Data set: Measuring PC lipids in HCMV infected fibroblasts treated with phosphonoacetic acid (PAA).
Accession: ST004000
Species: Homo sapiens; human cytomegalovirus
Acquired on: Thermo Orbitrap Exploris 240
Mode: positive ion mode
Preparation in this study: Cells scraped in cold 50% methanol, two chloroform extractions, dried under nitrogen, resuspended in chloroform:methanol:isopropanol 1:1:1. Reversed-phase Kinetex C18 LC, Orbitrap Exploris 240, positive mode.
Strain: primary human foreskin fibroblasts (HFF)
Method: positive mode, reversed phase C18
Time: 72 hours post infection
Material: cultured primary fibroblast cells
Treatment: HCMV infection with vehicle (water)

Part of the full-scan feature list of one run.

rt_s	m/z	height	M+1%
463	581.5724	7.3e5	-
463	652.6347	5.9e5	-
463	740.4987	5.6e5	-
463	841.5787	4.0e5	-
464	1510.1194	5.7e5	113
464	778.6183	4.3e5	-
464	763.5304	3.2e5	-
465	746.5072	7.3e5	-
465	756.6342	7.3e5	-
465	759.6083	5.1e5	-
465	1535.1218	4.7e5	-
465	789.6452	4.1e5	-
465	481.3982	2.6e5	-
466	1454.0936	4.7e5	-
466	1538.1490	3.5e5	-
467	1278.9120	5.1e5	-
467	1236.8643	5.1e5	74
467	760.2209	4.1e5	-
467	853.6797	3.6e5	-
467	707.5419	2.7e5	-
468	721.5576	5.3e5	-
468	858.5980	3.8e5	-
468	690.5438	1.9e5	-
468	564.4262	1.5e5	-
469	755.5706	5.4e5	-
469	743.5764	4.5e5	-
469	781.6192	3.0e5	-
469	766.5135	2.7e5	-
469	820.5214	2.7e5	-
469	1560.1224	2.6e5	-
469	576.4175	2.4e5	-
469	719.5412	1.7e5	-
470	816.5500	6.5e5	-
470	772.5237	3.8e5	-
470	1504.1070	3.3e5	-
471	796.5234	4.7e5	-
471	845.6101	4.6e5	-
471	1182.7839	4.2e5	-
471	216.1958	3.2e5	-
471	1480.1128	2.0e5	-
472	586.5038	7.0e5	-
472	670.5977	5.1e5	-
472	814.5332	3.9e5	-
472	1160.8022	3.8e5	90
472	629.5520	3.6e5	-
473	1522.1170	6.9e5	94
473	466.3798	5.1e5	-
473	1520.0993	5.0e5	58
473	656.5830	2.6e5	-
473	219.1744	2.4e5	-
474	844.6060	8.0e5	-
474	1541.1323	6.9e5	96
474	606.5528	6.4e5	-
474	871.6902	6.1e5	50
474	808.5258	5.7e5	-
474	1532.1620	3.6e5	-
474	704.5791	3.5e5	-
474	1546.1123	2.8e5	-
474	625.6239	2.8e5	-
474	821.5913	2.7e5	-
475	1122.7885	5.3e5	-
475	819.6064	4.0e5	-
475	1528.1167	3.1e5	-
475	1564.1312	3.1e5	-
475	1474.1198	3.0e5	-
475	833.2415	2.6e5	-
475	704.5229	2.2e5	-
476	805.6397	7.8e5	46
476	790.5326	7.8e5	69
476	1387.8797	6.8e5	63
476	819.6590	6.2e5	-
476	1536.1153	5.6e5	59
476	867.7389	4.1e5	-
476	822.6583	4.0e5	-
476	1558.1770	3.9e5	84
476	507.3871	2.8e5	-
476	490.3890	2.7e5	-
476	856.6536	2.6e5	-
476	846.6219	2.5e5	-
477	558.5091	8.2e5	-
477	767.5780	7.9e5	-
477	1010.6908	7.0e5	55
477	436.3252	4.7e5	-
477	523.4721	4.4e5	-
477	909.7864	3.6e5	-
477	733.5939	3.0e5	-
477	738.5442	2.7e5	-
477	748.6417	2.4e5	-
478	1073.8553	6.2e5	62
478	735.6092	5.7e5	-
478	436.3415	2.1e5	-
479	214.2166	2.3e5	-
479	836.5438	2.1e5	-
479	532.3395	6.0e5	-
479	761.6516	4.5e5	-
479	564.4255	3.4e5	-
479	750.6184	3.4e5	-
479	850.5722	2.9e5	-
479	1600.2173	2.5e5	-
480	212.2009	3.9e5	-
480	850.6312	3.6e5	-
480	784.5584	2.9e5	-
480	875.7202	2.5e5	-
480	1583.1766	2.5e5	-
480	1564.1609	2.4e5	-
481	832.6540	7.8e5	-
481	784.6205	6.0e5	-
481	280.1624	4.9e5	-
481	860.6144	4.7e5	-
481	762.5289	4.1e5	-
481	828.6924	3.9e5	-
481	873.7052	3.7e5	-
481	904.5614	3.1e5	-
481	969.6252	3.0e5	-
481	918.5416	2.7e5	-
482	452.3642	8.4e5	-
482	806.5674	6.2e5	35
482	818.6467	6.1e5	-
482	811.1002	6.0e5	-
482	430.2436	4.9e5	-
482	878.5861	4.5e5	-
482	1534.2140	3.3e5	-
482	592.5664	3.0e5	-
482	472.4359	2.5e5	-
482	367.3764	1.9e5	-
482	834.2399	1.6e5	-
483	773.6524	4.7e5	59
483	889.7360	4.0e5	-
483	895.5761	4.0e5	54
483	256.0460	3.0e5	-
483	841.6409	3.0e5	-
484	668.6187	8.4e5	44
484	626.5716	7.7e5	33
484	589.4803	5.7e5	32
484	654.6033	4.2e5	-
484	549.4877	3.1e5	-
484	868.5572	2.9e5	-
484	1542.1858	2.7e5	-
484	855.6944	2.5e5	-
485	506.3838	8.0e5	-
485	704.5579	6.3e5	49
485	640.5872	5.1e5	-
485	804.5895	4.4e5	-
485	568.5659	3.8e5	-
485	504.3081	3.5e5	-
485	813.5465	2.4e5	-
485	495.4140	2.3e5	-
486	480.3084	3.9e5	-
486	819.5172	3.9e5	-
487	822.5990	7.1e5	65
487	870.6233	1.6e5	-
488	972.5875	4.4e5	-
488	706.5748	4.1e5	-
489	852.5886	2.5e5	-
490	1184.8015	8.4e5	93
490	694.6341	5.5e5	-
490	762.5589	5.5e5	-
490	694.4966	4.7e5	-
490	821.6517	4.6e5	-
490	817.6093	4.5e5	-
490	787.5559	4.0e5	-
490	720.5550	2.3e5	-
491	804.6047	7.9e5	-
491	774.5392	7.4e5	41
491	818.5893	6.6e5	-
491	871.6480	5.6e5	-
491	862.6470	5.4e5	-
491	371.3156	4.7e5	-
491	607.3908	4.5e5	-
491	747.5736	3.6e5	-
491	831.6953	3.6e5	-
491	610.6243	2.6e5	-
491	610.1843	2.6e5	-
492	1075.7131	7.5e5	75
492	792.5675	7.0e5	-
492	837.6846	5.2e5	-
492	824.5532	4.4e5	-
492	609.6038	4.3e5	-
492	892.6570	3.8e5	-
492	767.6596	3.6e5	-
492	785.6250	3.0e5	-
493	846.6218	7.7e5	43
493	634.5406	3.6e5	-
495	630.6187	4.0e5	-
495	842.5626	3.8e5	-
495	648.6292	3.5e5	-
496	825.6845	5.0e5	47
496	854.7185	3.6e5	-
496	644.5973	2.4e5	-
497	864.6510	6.9e5	68
497	872.6365	5.4e5	-
497	718.5377	2.1e5	-
498	824.6149	6.0e5	73
498	598.5401	2.7e5	-
498	890.6633	2.6e5	-
498	785.6534	2.2e5	-
498	800.5548	1.8e5	-
498	367.3763	1.8e5	-
498	692.5226	1.6e5	-
498	458.4204	1.5e5	-
